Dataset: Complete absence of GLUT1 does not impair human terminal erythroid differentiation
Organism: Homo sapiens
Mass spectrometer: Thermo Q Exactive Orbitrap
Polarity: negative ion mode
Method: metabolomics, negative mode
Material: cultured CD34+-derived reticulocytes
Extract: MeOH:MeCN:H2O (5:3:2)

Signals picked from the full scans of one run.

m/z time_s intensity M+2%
243.100 114 4.9e4 -
291.200 114 3.7e4 -
357.093 114 2.7e4 -
311.088 114 2.7e4 -
85.028 114 2.5e4 -
275.168 114 2.1e4 -
267.124 114 1.6e4 -
465.318 114 1.5e4 -
316.890 114 1.2e4 -
123.901 114 1.1e4 -
371.226 114 9.3e3 -
173.081 114 9.1e3 -
169.833 114 8.9e3 -
273.075 114 7.7e3 -
167.836 114 7.4e3 -
219.087 114 7.2e3 -
283.154 114 7.2e3 -
238.097 114 7.0e3 -
744.553 114 7.0e3 -
299.186 114 3.2e4 -
251.165 114 2.6e4 -
150.001 114 2.3e4 -
323.168 114 2.0e4 -
383.044 114 1.9e4 -
197.081 114 1.4e4 -
394.148 115 6.0e4 -
99.007 115 5.3e4 -
369.127 115 4.9e4 -
367.129 115 4.2e4 -
201.149 115 3.6e4 -
396.145 115 3.6e4 -
295.155 115 3.5e4 -
305.032 115 3.5e4 -
449.129 115 3.3e4 -
391.174 115 2.8e4 -
167.106 115 2.7e4 -
183.012 115 2.3e4 -
329.288 115 2.2e4 -
393.132 115 2.0e4 -
219.175 115 1.7e4 -
295.086 115 1.6e4 -
306.200 115 1.5e4 -
238.912 115 1.4e4 -
211.097 115 1.3e4 -
208.109 115 1.1e4 -
271.191 115 9.7e3 -
367.160 115 9.4e3 -
304.036 115 8.9e3 -
113.023 115 8.1e3 -
464.314 115 5.7e4 -
207.105 115 3.8e4 -
745.550 115 3.0e4 -
383.010 115 1.8e4 -
305.215 115 1.5e4 -
341.173 115 1.5e4 -
733.550 115 1.5e4 -
337.184 115 1.5e4 -
256.236 115 1.2e4 -
339.236 115 9.9e3 -
223.097 115 9.2e3 -
815.554 115 8.9e3 -
763.565 115 7.8e3 -
820.567 115 6.1e3 -
161.912 116 5.0e4 -
425.110 116 4.1e4 -
410.161 116 2.7e4 -
255.160 116 2.4e4 -
328.184 116 2.2e4 -
495.259 116 2.2e4 -
211.133 116 2.1e4 -
117.018 116 2.0e4 -
253.217 116 7.7e3 -
235.133 116 6.2e4 -
257.175 116 4.3e4 -
421.226 116 2.9e4 -
211.127 116 1.4e4 -
285.206 116 1.2e4 -
299.259 116 6.3e3 -
441.252 117 6.1e4 -
485.279 117 3.7e4 -
253.144 117 3.3e4 -
407.187 117 1.7e4 -
482.254 117 1.6e4 -
217.853 117 1.3e4 -
235.170 117 6.0e4 -
457.244 117 3.2e4 -
447.215 117 3.1e4 -
411.239 117 3.0e4 -
439.125 117 2.5e4 -
619.369 117 2.2e4 -
391.152 117 2.1e4 -
367.215 117 2.0e4 -
341.160 117 1.7e4 -
270.207 117 1.6e4 -
582.377 117 1.0e4 -
380.257 117 7.1e3 -
192.115 117 5.8e4 -
216.853 117 5.7e4 -
677.357 117 5.2e4 -
433.093 117 4.6e4 -
